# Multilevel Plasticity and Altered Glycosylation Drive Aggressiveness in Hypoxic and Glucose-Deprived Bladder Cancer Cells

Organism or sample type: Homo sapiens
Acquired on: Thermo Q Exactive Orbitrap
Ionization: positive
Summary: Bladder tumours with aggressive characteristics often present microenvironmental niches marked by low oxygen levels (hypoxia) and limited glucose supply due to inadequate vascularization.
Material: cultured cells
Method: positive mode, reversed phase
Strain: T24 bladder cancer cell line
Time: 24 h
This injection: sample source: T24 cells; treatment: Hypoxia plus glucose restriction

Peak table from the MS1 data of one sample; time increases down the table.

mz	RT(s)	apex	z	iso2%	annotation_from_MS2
136.0118	2	3.4e5	-	-
163.0390	16	6.5e6	-	-
128.9510	20	4.6e6	-	-
148.9771	20	3.9e6	-	-
113.9666	20	3.6e5	-	-
79.0219	22	4.4e6	-	-
79.0219	26	4.1e6	-	-
148.9771	28	3.7e6	-	-
79.0187	28	6.9e5	-	-
102.0135	33	4.1e6	-	-
148.9771	36	3.9e6	-	-
82.5378	40	2.8e6	-	-
110.0091	40	2.6e6	1	13
128.0195	40	2.2e6	1	16
151.0353	40	1.7e6	1	13
123.0406	40	1.7e6	1	15
149.9529	40	9.2e5	-	-
94.0457	40	7.6e5	-	-
100.0249	40	7.4e5	-	-
73.5326	40	6.9e5	-	-
82.0145	40	6.5e5	-	-
151.9497	40	5.0e5	-	-
244.9468	40	4.2e5	-	-
83.5366	40	4.1e5	-	-
153.9486	40	3.4e5	-	-
83.0382	40	3.4e5	-	-
188.1758	42	3.1e6	1	-	C9H22N3O+
147.1128	42	1.5e6	-	-
130.0864	42	1.3e6	-	-
146.1652	42	1.0e6	-	-
116.0709	42	7.4e5	-	-
175.1190	44	1.5e6	1	-	Arginine, C6H14N4O2 [M+H]+
288.9219	44	5.8e5	-	-
156.0768	44	4.6e5	-	-
185.1149	44	4.4e5	-	-
220.9346	44	4.2e5	-	-
196.9614	44	3.5e5	-	-
226.9514	45	9.8e6	-	-
301.1409	45	2.9e6	1	-
217.0472	45	2.2e6	1	-
158.9641	45	2.1e6	-	-
104.1068	45	2.1e6	-	-
430.9136	45	1.8e6	-	-
362.9261	45	1.7e6	-	-
317.1148	45	1.4e6	1	-
241.0682	45	1.1e6	1	-
136.0734	45	7.4e5	1	-
304.8946	45	6.0e5	-	-
101.0037	45	5.1e5	-	-
157.0835	45	4.8e5	-	-
239.1617	45	4.0e5	-	-
199.1305	45	3.7e5	-	-
242.9254	46	8.6e6	-	-
155.0679	46	2.5e6	1	-
257.0421	46	3.6e5	-	-
206.0553	48	3.2e6	-	-
219.0266	48	1.2e6	-	-
222.0292	48	9.9e5	-	-
104.1074	49	8.3e7	1	-
137.0709	49	2.0e7	1	-	C7H9N2O+
162.1124	49	1.8e7	1	-	C7H16NO3+
184.0734	49	9.7e6	1	-	Phosphocholine, C5H15NO4P [M]+
105.1107	49	5.1e6	1	-
203.0526	49	5.0e6	1	-
192.0243	49	2.4e6	-	-
207.9983	49	1.1e6	-	-
214.0063	49	8.1e5	-	-
164.9300	49	7.8e5	-	-
90.0556	49	7.5e5	-	-
80.9485	49	7.2e5	-	-
180.9039	49	6.7e5	-	-
178.0087	49	6.4e5	-	-
96.9223	49	6.3e5	-	-
80.0496	49	4.1e5	-	-
132.0769	50	3.3e7	1	1
148.0604	50	1.7e7	1	6	glutamic acid, C5H9NO4 [M+H]+
130.0500	50	7.1e6	1	-
170.0424	50	2.3e6	-	-
146.1175	50	1.4e6	-	-
134.0449	50	1.3e6	-	-
121.0651	50	1.2e6	-	-
142.9481	50	1.2e6	-	-
102.0555	50	7.0e5	-	-
163.1117	50	5.6e5	-	-
84.0451	50	5.1e5	-	-
170.0327	50	4.7e5	-	-
154.0586	50	3.8e5	-	-
158.9220	50	3.5e5	-	-
116.0709	51	2.5e7	-	-
98.9847	51	2.2e6	-	-
112.0509	51	1.2e6	-	-
332.5616	51	4.7e5	-	-
282.0486	51	3.7e5	-	-
664.1152	51	3.6e5	-	-
137.0458	53	2.5e7	1	-
308.0908	53	1.5e7	1	4
204.1231	53	5.5e6	1	-	C9H18NO4+
118.0865	53	4.2e6	1	-
152.0567	53	3.7e6	-	-
330.0728	53	3.7e6	1	-
122.0967	53	3.4e6	-	-	C8H12N+
162.0761	53	3.2e6	1	-
159.0278	53	3.1e6	-	-
160.1332	53	2.1e6	-	-
175.0017	53	1.6e6	-	-
123.0555	53	1.5e6	1	-
182.0813	53	1.2e6	-	-
134.0271	53	1.2e6	-	-
346.0469	53	1.1e6	-	-
202.1802	53	9.0e5	-	-
190.0126	53	8.2e5	-	-
230.1863	53	8.1e5	-	-
348.0701	53	7.3e5	-	-
241.1546	53	7.3e5	-	-
352.0548	53	7.0e5	-	-
174.0387	53	6.9e5	-	-
163.1229	53	6.4e5	-	-
268.1039	53	6.2e5	-	-
307.0438	53	6.1e5	-	-
136.0618	53	5.3e5	-	-
133.0319	53	4.8e5	-	-
136.0757	53	4.5e5	-	-
277.1030	53	4.3e5	-	-
170.0812	53	4.1e5	-	-
113.0349	53	3.9e5	-	-
244.0928	53	3.9e5	-	-
168.0655	53	3.8e5	-	-
284.0988	53	3.7e5	-	-
79.0219	54	3.5e6	-	-
132.1019	54	2.1e6	-	-	C6H14NO2+
86.0971	54	4.2e5	-	-
128.1436	54	3.5e5	-	-
128.1072	55	1.4e6	-	-	C7H14NO+
111.0921	55	7.8e5	-	-
115.0757	55	4.3e5	-	-
217.1045	55	3.6e5	-	-
172.9564	58	2.2e6	1	32
115.9578	58	4.9e5	-	-
130.9331	58	4.0e5	-	-
131.9299	59	1.8e6	-	-
127.9795	59	1.5e6	1	-
193.9301	59	1.4e6	-	-
177.9577	59	1.0e6	-	-
149.9404	59	7.6e5	-	-
181.9794	59	6.0e5	-	-
234.9565	59	5.9e5	-	-
133.9270	59	5.9e5	-	-
199.9900	59	5.5e5	-	-
195.9683	59	4.3e5	-	-
218.9843	59	4.2e5	-	-
134.0394	61	2.2e6	-	-
154.9902	62	2.8e6	1	-
110.0205	62	1.4e6	-	-
123.0406	62	6.8e5	-	-
102.0344	62	6.5e5	-	-
98.5126	63	4.4e6	-	-
143.0396	63	3.4e6	1	8
89.5074	63	2.4e6	-	-
111.0237	63	5.4e5	-	-
89.0090	63	4.5e5	-	-
167.0129	63	4.3e5	-	-
120.0239	64	6.8e6	-	-
148.9770	66	2.0e6	-	-
169.9774	67	1.2e6	1	-
144.9821	67	5.8e5	-	-
224.9484	67	3.5e5	-	-
128.9510	68	8.6e6	1	-
146.9614	68	1.1e6	-	-
126.9557	68	5.7e5	-	-
186.9926	68	3.4e5	-	-
79.0219	70	3.9e6	-	-
210.9328	70	4.2e5	-	-
172.9771	71	1.9e6	1	-
317.1148	71	5.1e5	-	-
139.1118	72	7.1e5	-	-
130.9666	74	6.9e6	-	-
148.9771	74	2.6e6	1	-
161.0961	74	6.5e5	-	-
128.9713	74	4.5e5	-	-
141.9587	75	1.2e7	1	-
163.0390	75	6.3e6	1	-
159.9692	75	2.6e6	1	-
140.9617	75	2.1e6	-	-
158.9614	75	2.0e6	-	-
119.0858	75	1.8e6	-	-
107.9509	75	1.4e6	-	-
109.1016	75	9.6e5	1	-	C8H13+
110.0092	75	8.7e5	1	14
128.0195	75	8.1e5	1	16
139.9633	75	6.7e5	-	-
74.0608	75	6.3e5	-	-
155.9743	75	6.1e5	-	-
102.9708	75	5.4e5	-	-
125.9613	75	4.9e5	-	-
125.0963	75	4.5e5	-	-
158.9723	75	4.3e5	-	-
103.0395	76	2.9e6	1	-
101.0602	76	1.7e6	1	-	C5H9O2+
73.0656	76	1.5e6	-	-
99.0810	76	8.9e5	1	-	C6H11O+
